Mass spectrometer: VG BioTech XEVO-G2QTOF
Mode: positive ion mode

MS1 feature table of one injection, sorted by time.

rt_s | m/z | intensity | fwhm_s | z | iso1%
311 | 482.203 | 6.5e2 | 1 | - | -
312 | 158.964 | 5.5e2 | 1 | - | -
312 | 482.181 | 6.4e2 | 1 | - | -
312 | 646.253 | 5.0e2 | 1 | - | -
312 | 1017.332 | 7.2e2 | 3 | - | -
312 | 527.204 | 3.0e2 | 1 | - | -
312 | 646.242 | 4.9e2 | 2 | - | -
312 | 650.168 | 3.5e2 | 2 | - | -
312 | 1019.341 | 3.0e2 | 2 | - | -
312 | 650.188 | 3.9e2 | 1 | - | -
313 | 439.285 | 4.0e2 | 3 | - | -
314 | 724.384 | 4.5e2 | 2 | - | -
314 | 648.192 | 7.5e2 | 1 | - | -
314 | 724.358 | 6.8e2 | 3 | - | -
314 | 169.089 | 3.3e2 | 1 | - | -
314 | 158.003 | 4.8e2 | 4 | - | -
314 | 762.258 | 3.4e2 | 1 | - | -
315 | 112.019 | 3.2e2 | 5 | - | -
315 | 158.961 | 8.1e2 | 4 | - | -
315 | 111.020 | 6.1e2 | 6 | - | -
315 | 1018.343 | 3.6e2 | 1 | - | -
315 | 1018.359 | 5.9e2 | 2 | - | -
315 | 610.158 | 3.2e2 | 1 | - | -
316 | 611.182 | 5.1e2 | 1 | - | -
316 | 1017.388 | 3.9e2 | 1 | - | -
316 | 762.258 | 7.7e2 | 1 | - | -
316 | 512.187 | 4.1e2 | 1 | - | -
316 | 690.227 | 3.6e2 | 1 | - | -
316 | 1017.348 | 6.7e2 | 2 | 1 | 68
316 | 529.214 | 4.0e2 | 2 | - | -
316 | 636.326 | 4.0e2 | 2 | - | -
317 | 512.206 | 8.2e2 | 1 | - | -
317 | 1117.338 | 3.7e2 | 2 | - | -
317 | 466.192 | 4.0e2 | 1 | - | -
317 | 595.186 | 3.9e2 | 1 | - | -
317 | 594.155 | 5.7e2 | 1 | 1 | 20
317 | 762.265 | 5.1e2 | 1 | - | -
317 | 163.041 | 3.0e2 | 4 | - | -
317 | 529.200 | 5.6e2 | 1 | 1 | 47
317 | 573.137 | 4.2e2 | 1 | - | -
318 | 163.038 | 3.4e2 | 2 | - | -
318 | 1218.304 | 3.0e2 | 1 | - | -
318 | 530.213 | 3.0e2 | 2 | - | -
318 | 1218.327 | 6.6e2 | 0 | 1 | 47
318 | 1120.368 | 4.8e2 | 1 | - | -
318 | 467.173 | 4.4e2 | 1 | - | -
318 | 475.178 | 7.3e2 | 3 | - | -
318 | 749.111 | 3.3e2 | 1 | - | -
318 | 529.217 | 6.2e2 | 1 | - | -
318 | 449.190 | 4.0e2 | 1 | - | -
318 | 1219.311 | 3.4e2 | 1 | - | -
319 | 467.187 | 5.1e2 | 1 | - | -
319 | 595.175 | 3.7e2 | 3 | - | -
319 | 573.143 | 6.7e2 | 3 | - | -
319 | 632.175 | 3.4e2 | 1 | - | -
319 | 453.271 | 3.0e2 | 1 | - | -
319 | 1140.363 | 4.4e2 | 3 | - | -
319 | 1218.338 | 7.8e2 | 2 | - | -
319 | 1039.409 | 4.3e2 | 2 | - | -
320 | 747.136 | 6.7e2 | 3 | - | -
320 | 1039.395 | 5.2e2 | 3 | - | -
320 | 595.154 | 3.9e2 | 1 | - | -
320 | 533.262 | 3.1e2 | 3 | - | -
320 | 1140.377 | 4.7e2 | 1 | - | -
320 | 449.198 | 4.6e2 | 1 | - | -
320 | 612.179 | 3.4e2 | 3 | - | -
320 | 513.207 | 7.0e2 | 4 | - | -
320 | 1120.354 | 6.3e2 | 2 | - | -
320 | 158.958 | 3.2e2 | 2 | - | -
320 | 611.204 | 4.0e2 | 1 | 2 | 48
320 | 1219.364 | 3.1e2 | 1 | - | -
320 | 1218.315 | 3.8e2 | 2 | - | -
320 | 610.721 | 3.1e2 | 1 | - | -
320 | 529.202 | 5.5e2 | 2 | - | -
320 | 428.192 | 3.5e2 | 2 | - | -
320 | 1219.337 | 3.0e2 | 2 | - | -
321 | 565.211 | 3.5e2 | 1 | - | -
321 | 276.623 | 3.2e2 | 1 | - | -
321 | 749.117 | 3.1e2 | 1 | - | -
321 | 453.265 | 7.1e2 | 1 | 1 | 30
321 | 1119.388 | 3.8e2 | 1 | - | -
321 | 449.191 | 3.5e2 | 0 | - | -
321 | 495.188 | 3.2e2 | 1 | - | -
321 | 737.338 | 6.9e2 | 2 | - | -
321 | 583.233 | 3.4e2 | 1 | - | -
321 | 554.257 | 3.0e2 | 0 | - | -
321 | 484.214 | 6.0e2 | 1 | - | -
321 | 163.040 | 4.1e2 | 3 | - | -
321 | 552.251 | 3.8e2 | 2 | - | -
321 | 583.209 | 3.1e2 | 1 | - | -
321 | 632.282 | 3.0e2 | 1 | - | -
322 | 553.231 | 4.4e2 | 1 | - | -
322 | 738.344 | 4.2e2 | 2 | - | -
322 | 612.280 | 3.3e2 | 1 | - | -
322 | 1119.354 | 3.3e2 | 1 | - | -
322 | 1139.376 | 4.2e2 | 1 | 1 | 31
322 | 465.203 | 5.8e2 | 1 | - | -
322 | 453.270 | 6.1e2 | 1 | - | -
322 | 650.193 | 5.6e2 | 1 | - | -
322 | 158.007 | 4.0e2 | 2 | - | -
322 | 631.283 | 4.4e2 | 2 | - | -
322 | 485.255 | 4.1e2 | 1 | - | -
323 | 565.218 | 7.1e2 | 1 | - | -
323 | 494.184 | 5.5e2 | 0 | - | -
323 | 554.250 | 5.3e2 | 1 | - | -
323 | 583.217 | 5.0e2 | 2 | - | -
323 | 737.343 | 4.4e2 | 1 | - | -
323 | 594.158 | 3.7e2 | 1 | - | -
323 | 185.154 | 3.5e2 | 1 | - | -
323 | 112.017 | 3.2e2 | 2 | - | -
323 | 509.178 | 3.0e2 | 1 | - | -
324 | 509.184 | 4.3e2 | 1 | 1 | 33
324 | 185.152 | 3.2e2 | 0 | - | -
324 | 610.179 | 4.3e2 | 1 | - | -
324 | 130.966 | 3.3e2 | 2 | - | -
325 | 579.198 | 5.9e2 | 2 | - | -
325 | 592.150 | 5.6e2 | 1 | - | -
325 | 112.018 | 4.0e2 | 3 | - | -
325 | 593.173 | 3.0e2 | 2 | - | -
325 | 553.243 | 3.4e2 | 1 | - | -
325 | 503.208 | 3.4e2 | 1 | - | -
325 | 579.188 | 5.0e2 | 1 | - | -
326 | 169.977 | 4.1e2 | 4 | - | -
326 | 158.004 | 6.2e2 | 2 | - | -
326 | 510.193 | 4.9e2 | 1 | - | -
326 | 549.217 | 3.3e2 | 2 | - | -
326 | 510.176 | 3.8e2 | 1 | - | -
327 | 579.198 | 5.8e2 | 1 | - | -
327 | 110.020 | 3.7e2 | 2 | - | -
327 | 157.999 | 3.7e2 | 1 | - | -
327 | 638.184 | 3.6e2 | 1 | - | -
327 | 609.162 | 4.9e2 | 2 | - | -
327 | 466.268 | 4.1e2 | 2 | - | -
327 | 545.210 | 4.0e2 | 2 | - | -
328 | 607.168 | 5.2e2 | 1 | - | -
328 | 608.154 | 3.3e2 | 2 | - | -
328 | 607.133 | 3.3e2 | 2 | - | -
328 | 641.195 | 3.1e2 | 1 | - | -
328 | 529.204 | 3.7e2 | 0 | - | -
328 | 155.107 | 3.3e2 | 3 | - | -
328 | 638.196 | 6.2e2 | 2 | - | -
329 | 513.222 | 6.7e2 | 2 | - | -
329 | 466.270 | 3.1e2 | 1 | - | -
329 | 593.178 | 5.5e2 | 1 | - | -
329 | 666.185 | 5.3e2 | 0 | - | -
329 | 513.244 | 3.5e2 | 1 | - | -
329 | 763.144 | 4.2e2 | 1 | - | -
329 | 628.158 | 3.1e2 | 1 | - | -
329 | 1152.368 | 5.8e2 | 0 | - | -
329 | 503.210 | 3.7e2 | 2 | - | -
330 | 1249.288 | 7.2e2 | 1 | - | -
330 | 1290.357 | 3.0e2 | 1 | - | -
330 | 567.226 | 3.8e2 | 1 | - | -
330 | 511.196 | 3.8e2 | 2 | - | -
330 | 667.184 | 6.4e2 | 2 | - | -
330 | 1290.332 | 3.1e2 | 2 | - | -
330 | 569.223 | 2.9e2 | 2 | - | -
330 | 586.226 | 4.0e2 | 2 | - | -
330 | 607.135 | 3.9e2 | 1 | - | -
330 | 163.038 | 3.4e2 | 4 | - | -
330 | 153.125 | 3.0e2 | 1 | - | -
330 | 1053.359 | 6.1e2 | 1 | - | -
330 | 1071.380 | 4.7e2 | 1 | - | -
331 | 1171.376 | 5.4e2 | 2 | - | -
331 | 593.170 | 6.9e2 | 3 | - | -
331 | 1252.313 | 5.3e2 | 1 | 1 | 21
331 | 169.085 | 4.4e2 | 2 | - | -
331 | 511.188 | 5.8e2 | 2 | - | -
331 | 163.041 | 3.8e2 | 1 | - | -
331 | 761.148 | 3.0e2 | 1 | - | -
331 | 763.133 | 5.5e2 | 1 | - | -
331 | 628.173 | 4.0e2 | 1 | - | -
331 | 547.218 | 6.1e2 | 1 | - | -
331 | 586.225 | 4.1e2 | 2 | - | -
331 | 569.219 | 4.0e2 | 1 | - | -
332 | 1071.392 | 6.2e2 | 1 | - | -
332 | 1154.362 | 5.2e2 | 2 | - | -
332 | 1133.319 | 3.0e2 | 1 | 1 | 39
332 | 761.134 | 3.0e2 | 1 | - | -
332 | 1251.340 | 6.3e2 | 1 | - | -
332 | 586.235 | 5.6e2 | 3 | - | -
332 | 568.233 | 4.6e2 | 1 | - | -
332 | 567.213 | 3.6e2 | 2 | - | -
332 | 566.224 | 5.9e2 | 1 | - | -
332 | 547.192 | 4.5e2 | 1 | - | -
332 | 668.188 | 4.0e2 | 2 | - | -
332 | 1072.390 | 3.2e2 | 1 | - | -
332 | 495.204 | 3.1e2 | 1 | - | -
332 | 1154.328 | 3.5e2 | 1 | - | -
332 | 1071.409 | 4.6e2 | 1 | - | -
333 | 628.176 | 3.9e2 | 1 | - | -
333 | 1171.351 | 3.8e2 | 1 | - | -
333 | 1071.372 | 4.3e2 | 1 | - | -
333 | 547.211 | 7.1e2 | 2 | - | -
333 | 608.151 | 4.6e2 | 1 | - | -
333 | 569.220 | 3.7e2 | 2 | - | -
333 | 1153.323 | 6.5e2 | 1 | - | -
333 | 547.205 | 6.3e2 | 1 | - | -
333 | 628.158 | 4.5e2 | 2 | - | -
333 | 765.131 | 3.0e2 | 3 | - | -
333 | 1290.356 | 3.0e2 | 1 | - | -
333 | 761.122 | 3.2e2 | 1 | - | -
333 | 527.136 | 3.1e2 | 1 | - | -
333 | 630.279 | 5.6e2 | 1 | - | -
333 | 609.152 | 3.4e2 | 2 | - | -
334 | 763.134 | 6.2e2 | 2 | - | -
334 | 481.190 | 3.2e2 | 1 | - | -
334 | 1170.388 | 4.6e2 | 1 | - | -
334 | 586.244 | 3.0e2 | 1 | - | -
334 | 628.175 | 3.5e2 | 1 | - | -
334 | 158.959 | 3.7e2 | 1 | - | -
334 | 481.183 | 3.0e2 | 1 | - | -
335 | 630.271 | 4.5e2 | 2 | 1 | 28
335 | 667.184 | 4.6e2 | 2 | - | -
335 | 499.203 | 4.5e2 | 2 | - | -
335 | 547.208 | 4.8e2 | 1 | - | -
335 | 568.217 | 4.7e2 | 1 | - | -
335 | 1251.324 | 4.2e2 | 1 | - | -
335 | 1170.347 | 4.1e2 | 1 | - | -
335 | 608.144 | 3.9e2 | 1 | - | -
335 | 125.094 | 3.0e2 | 1 | - | -
336 | 1249.292 | 4.9e2 | 1 | - | -
336 | 503.265 | 4.4e2 | 1 | - | -
336 | 566.214 | 3.6e2 | 2 | - | -
336 | 510.189 | 3.0e2 | 1 | - | -
336 | 125.096 | 6.3e2 | 2 | - | -
336 | 547.209 | 5.7e2 | 1 | - | -
337 | 123.081 | 3.9e2 | 1 | - | -
337 | 169.974 | 3.5e2 | 1 | - | -
337 | 584.229 | 4.8e2 | 1 | - | -
337 | 503.268 | 4.8e2 | 2 | - | -
337 | 503.260 | 5.2e2 | 1 | - | -
337 | 485.255 | 4.2e2 | 2 | - | -
337 | 546.204 | 3.9e2 | 1 | - | -
338 | 529.206 | 4.2e2 | 1 | - | -
338 | 674.232 | 7.2e2 | 3 | - | -
338 | 583.235 | 5.9e2 | 1 | - | -
338 | 565.216 | 5.2e2 | 1 | - | -
338 | 545.226 | 3.0e2 | 1 | - | -
338 | 579.190 | 7.9e2 | 2 | 1 | 34
338 | 675.237 | 3.8e2 | 1 | - | -
338 | 130.969 | 4.2e2 | 1 | - | -
338 | 529.195 | 3.6e2 | 1 | - | -
338 | 163.041 | 3.4e2 | 3 | - | -
339 | 169.979 | 3.8e2 | 1 | - | -
339 | 163.036 | 3.0e2 | 1 | - | -
339 | 579.199 | 5.9e2 | 1 | - | -
339 | 583.238 | 3.5e2 | 1 | - | -
339 | 188.202 | 3.9e2 | 2 | - | -
339 | 590.263 | 3.6e2 | 1 | - | -
340 | 1290.165 | 3.1e2 | 1 | - | -
340 | 130.967 | 3.8e2 | 1 | - | -
340 | 125.098 | 3.3e2 | 1 | - | -
340 | 625.151 | 5.6e2 | 1 | - | -
340 | 110.018 | 3.1e2 | 3 | - | -
341 | 590.258 | 4.1e2 | 1 | - | -
341 | 529.204 | 3.3e2 | 1 | - | -
342 | 625.160 | 4.7e2 | 1 | - | -
342 | 492.169 | 4.2e2 | 1 | - | -
342 | 333.087 | 3.2e2 | 1 | - | -
342 | 312.577 | 3.3e2 | 1 | - | -
342 | 529.190 | 5.8e2 | 1 | - | -
342 | 549.223 | 4.3e2 | 1 | - | -
342 | 481.189 | 3.2e2 | 2 | - | -
342 | 492.177 | 4.2e2 | 1 | - | -
342 | 544.219 | 8.1e2 | 3 | - | -
342 | 463.175 | 5.3e2 | 3 | - | -
342 | 530.212 | 4.8e2 | 3 | - | -
342 | 637.338 | 4.5e2 | 3 | - | -
342 | 139.111 | 3.2e2 | 2 | - | -
343 | 565.149 | 7.5e2 | 3 | - | -
343 | 637.313 | 5.5e2 | 1 | - | -
343 | 333.083 | 4.5e2 | 1 | 2 | 41
343 | 311.574 | 3.1e2 | 3 | - | -
343 | 493.184 | 3.7e2 | 2 | - | -
343 | 312.571 | 3.3e2 | 3 | - | -
343 | 621.167 | 3.2e2 | 2 | - | -
343 | 618.318 | 3.2e2 | 1 | 1 | 36
343 | 637.323 | 5.7e2 | 3 | - | -
343 | 595.191 | 3.3e2 | 2 | - | -
343 | 163.038 | 3.3e2 | 3 | - | -
343 | 530.204 | 5.0e2 | 3 | - | -
343 | 565.138 | 3.9e2 | 2 | 1 | 48
345 | 504.213 | 7.4e2 | 2 | - | -
345 | 441.297 | 3.9e2 | 2 | - | -
345 | 549.212 | 4.5e2 | 4 | - | -
345 | 158.002 | 6.9e2 | 4 | - | -
345 | 530.217 | 3.9e2 | 0 | - | -
345 | 110.021 | 3.6e2 | 1 | - | -
345 | 606.228 | 5.6e2 | 1 | - | -
345 | 169.977 | 3.7e2 | 2 | - | -
346 | 606.239 | 6.1e2 | 1 | - | -
346 | 548.204 | 3.7e2 | 1 | - | -
346 | 449.223 | 3.0e2 | 1 | - | -
346 | 529.215 | 4.4e2 | 2 | - | -
346 | 548.190 | 3.0e2 | 1 | - | -
346 | 549.204 | 2.9e2 | 1 | - | -
347 | 690.237 | 3.0e2 | 3 | - | -
347 | 527.189 | 4.9e2 | 2 | - | -
348 | 548.205 | 4.2e2 | 1 | 1 | 36
348 | 110.022 | 3.5e2 | 1 | - | -
348 | 547.184 | 3.4e2 | 1 | - | -
348 | 130.010 | 3.6e2 | 1 | - | -
349 | 110.019 | 4.9e2 | 2 | - | -
349 | 169.085 | 3.8e2 | 2 | - | -
349 | 112.018 | 5.7e2 | 3 | - | -
349 | 449.228 | 7.5e2 | 1 | 1 | 41
349 | 169.978 | 3.6e2 | 1 | - | -
349 | 130.007 | 3.3e2 | 2 | - | -
350 | 450.239 | 3.1e2 | 2 | - | -
351 | 598.190 | 2.9e2 | 1 | - | -
351 | 613.273 | 5.6e2 | 1 | - | -
351 | 547.194 | 3.9e2 | 2 | - | -
351 | 306.633 | 3.5e2 | 2 | - | -
351 | 531.206 | 5.5e2 | 2 | - | -
351 | 651.207 | 4.2e2 | 0 | - | -
351 | 747.137 | 6.6e2 | 3 | - | -
351 | 612.178 | 5.0e2 | 1 | - | -
351 | 614.273 | 3.2e2 | 3 | - | -
351 | 1120.335 | 3.0e2 | 1 | - | -
352 | 163.038 | 3.4e2 | 1 | - | -
352 | 1120.388 | 3.1e2 | 1 | - | -
352 | 1217.298 | 4.8e2 | 1 | - | -
352 | 745.137 | 3.6e2 | 1 | - | -
352 | 503.207 | 3.2e2 | 1 | - | -
352 | 1021.392 | 5.5e2 | 1 | 1 | 51
352 | 612.155 | 6.6e2 | 1 | - | -
352 | 1217.342 | 4.0e2 | 1 | - | -
352 | 749.137 | 4.0e2 | 2 | - | -
352 | 613.272 | 6.8e2 | 1 | - | -
352 | 563.187 | 3.5e2 | 2 | - | -
352 | 1022.376 | 3.3e2 | 1 | - | -
353 | 1234.354 | 3.9e2 | 1 | - | -
353 | 531.211 | 6.9e2 | 2 | - | -
353 | 1022.392 | 6.1e2 | 2 | 1 | 48
353 | 1040.405 | 6.5e2 | 1 | - | -
353 | 509.181 | 4.6e2 | 2 | 1 | 36
353 | 459.169 | 4.5e2 | 2 | - | -
353 | 749.124 | 3.2e2 | 2 | - | -
353 | 1219.296 | 3.3e2 | 1 | - | -
353 | 459.162 | 7.0e2 | 2 | - | -
353 | 493.188 | 5.1e2 | 4 | - | -
354 | 1140.391 | 4.8e2 | 1 | - | -
354 | 747.151 | 5.3e2 | 2 | - | -
354 | 449.232 | 3.4e2 | 1 | - | -
354 | 531.210 | 6.7e2 | 2 | - | -
354 | 1218.316 | 4.5e2 | 1 | - | -
354 | 1022.381 | 4.5e2 | 1 | - | -
354 | 567.213 | 4.1e2 | 1 | - | -
354 | 720.154 | 2.9e2 | 1 | - | -
354 | 528.217 | 3.4e2 | 1 | - | -
354 | 513.208 | 4.2e2 | 1 | - | -
354 | 749.139 | 3.7e2 | 1 | - | -
354 | 169.084 | 3.3e2 | 1 | - | -
355 | 1039.391 | 7.2e2 | 1 | - | -
355 | 612.276 | 3.7e2 | 1 | - | -
355 | 1217.297 | 4.7e2 | 1 | - | -
355 | 1217.351 | 3.6e2 | 1 | 1 | 93
355 | 745.140 | 3.0e2 | 2 | - | -
355 | 1121.333 | 3.0e2 | 1 | - | -
355 | 1140.381 | 7.2e2 | 1 | - | -
355 | 749.129 | 3.7e2 | 1 | - | -
355 | 1039.374 | 3.7e2 | 2 | - | -
356 | 567.233 | 8.3e2 | 1 | - | -
356 | 747.149 | 4.6e2 | 2 | - | -
356 | 567.222 | 7.9e2 | 2 | - | -
356 | 169.086 | 7.9e2 | 2 | - | -
356 | 469.260 | 3.9e2 | 2 | - | -
356 | 1120.350 | 7.2e2 | 1 | - | -
356 | 530.208 | 4.8e2 | 1 | - | -
356 | 891.439 | 3.2e2 | 1 | - | -
356 | 112.018 | 3.1e2 | 1 | - | -
356 | 509.183 | 4.5e2 | 4 | - | -
357 | 909.446 | 5.9e2 | 1 | 1 | 43
357 | 1119.323 | 3.6e2 | 1 | - | -
357 | 643.389 | 6.7e2 | 3 | - | -
357 | 909.427 | 3.3e2 | 1 | 1 | 85
357 | 643.380 | 7.2e2 | 2 | - | -
357 | 529.219 | 7.5e2 | 1 | - | -
357 | 612.178 | 4.6e2 | 1 | - | -
357 | 1139.338 | 3.1e2 | 0 | - | -
358 | 485.217 | 3.5e2 | 1 | - | -
358 | 1137.374 | 7.5e2 | 1 | - | -
358 | 909.442 | 3.5e2 | 1 | - | -
358 | 163.038 | 4.8e2 | 2 | - | -
359 | 112.016 | 5.6e2 | 2 | - | -
359 | 485.207 | 3.3e2 | 1 | - | -
359 | 545.184 | 3.0e2 | 3 | - | -
360 | 650.187 | 4.8e2 | 1 | - | -
360 | 564.197 | 6.0e2 | 3 | - | -
360 | 158.002 | 5.7e2 | 2 | - | -
360 | 153.126 | 3.7e2 | 1 | - | -
360 | 662.267 | 6.3e2 | 2 | - | -
360 | 564.187 | 4.2e2 | 1 | - | -
361 | 163.036 | 3.9e2 | 1 | - | -
361 | 564.205 | 3.4e2 | 1 | - | -
361 | 511.199 | 6.0e2 | 1 | - | -
361 | 545.211 | 3.2e2 | 0 | - | -
361 | 130.007 | 4.7e2 | 2 | - | -
362 | 564.199 | 4.7e2 | 2 | - | -
